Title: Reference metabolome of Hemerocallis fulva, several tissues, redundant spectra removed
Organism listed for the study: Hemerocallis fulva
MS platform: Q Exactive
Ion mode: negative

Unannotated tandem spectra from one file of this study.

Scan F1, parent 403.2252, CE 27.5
152.9948 (100), 78.9579 (56), 59.0125 (50), 70.0121 (44), 92.9271 (12), 61.9870 (11), 96.9589 (11), 224.9158 (10), 292.3289 (10), 51.9542 (9)

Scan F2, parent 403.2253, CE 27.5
61.9869 (100), 59.0125 (98), 152.9945 (75), 78.9577 (55), 87.0073 (45), 85.0284 (42), 349.8248 (41), 210.9419 (40), 310.2018 (37), 320.8983 (34), 80.0928 (34), 225.7880 (33), 244.2800 (33), 80.8879 (31)

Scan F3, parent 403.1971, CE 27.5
59.0125 (100), 329.2330 (77), 171.1017 (45), 61.9870 (36), 71.0124 (30), 306.0741 (25), 139.1113 (17), 101.0230 (14), 85.0283 (14), 276.8156 (13), 173.0455 (11), 133.0281 (10)

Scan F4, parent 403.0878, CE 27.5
191.0554 (100), 137.0234 (50), 93.0333 (47), 173.0447 (44), 72.9918 (34), 247.0460 (20), 85.0281 (15), 111.0440 (12), 87.0075 (10), 167.0341 (8), 149.0235 (7), 139.0392 (7), 67.0175 (7), 121.0283 (7), 59.0124 (6), 136.0160 (5), 193.0143 (5), 123.0077 (5)

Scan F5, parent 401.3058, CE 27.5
401.3057 (100), 121.0286 (1), 69.9541 (1), 59.0124 (1)

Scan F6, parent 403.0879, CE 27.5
191.0554 (100), 72.9918 (37), 173.0447 (29), 137.0233 (27), 167.0340 (22), 93.0334 (18), 193.0140 (17), 121.0284 (16), 123.0441 (16), 85.0281 (16), 149.0234 (16), 139.0390 (13), 95.0491 (9), 111.0441 (8), 403.0882 (8), 109.0282 (7), 151.0394 (6), 155.0342 (6)

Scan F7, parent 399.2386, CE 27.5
59.0125 (100), 71.0125 (89), 89.0231 (86), 101.0232 (56), 119.0338 (39), 113.0232 (36), 85.0282 (22), 371.2799 (16), 161.0445 (10), 73.0282 (10), 72.9918 (8), 339.2541 (7), 58.0046 (6), 95.0125 (6), 83.0126 (5), 143.0340 (5), 87.0074 (5), 57.0332 (5)

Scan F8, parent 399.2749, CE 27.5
355.3209 (100), 70.9129 (82), 59.0124 (46), 97.8991 (39), 351.3519 (35), 204.0090 (34)

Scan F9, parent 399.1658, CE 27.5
59.0125 (100), 113.0233 (4), 149.0445 (4), 71.0126 (3), 85.0283 (3), 223.1341 (2), 83.0127 (2), 173.0450 (1), 73.0282 (1), 191.0553 (1), 101.0234 (1), 60.0158 (1)

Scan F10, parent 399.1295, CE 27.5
251.1133 (100), 59.0125 (58), 101.0232 (49), 71.0125 (45), 161.0447 (33), 85.0282 (23), 113.0233 (23), 89.0232 (18), 73.0282 (16), 83.0126 (9), 121.0284 (9), 399.1278 (8), 191.0552 (7), 99.0077 (7), 119.0338 (7), 252.1163 (6), 135.0264 (6), 69.9371 (5)

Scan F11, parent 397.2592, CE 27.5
96.9588 (100), 353.3056 (17), 299.2011 (15), 59.0125 (12), 79.9562 (11), 122.9748 (4), 95.9513 (4), 101.0232 (3), 98.8882 (3), 293.3648 (3), 307.2981 (3), 209.7833 (3), 112.0258 (2)

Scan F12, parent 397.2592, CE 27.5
96.9591 (100), 353.3051 (88), 59.0125 (39), 71.0125 (22), 307.3015 (20), 79.9563 (14), 179.8162 (11)
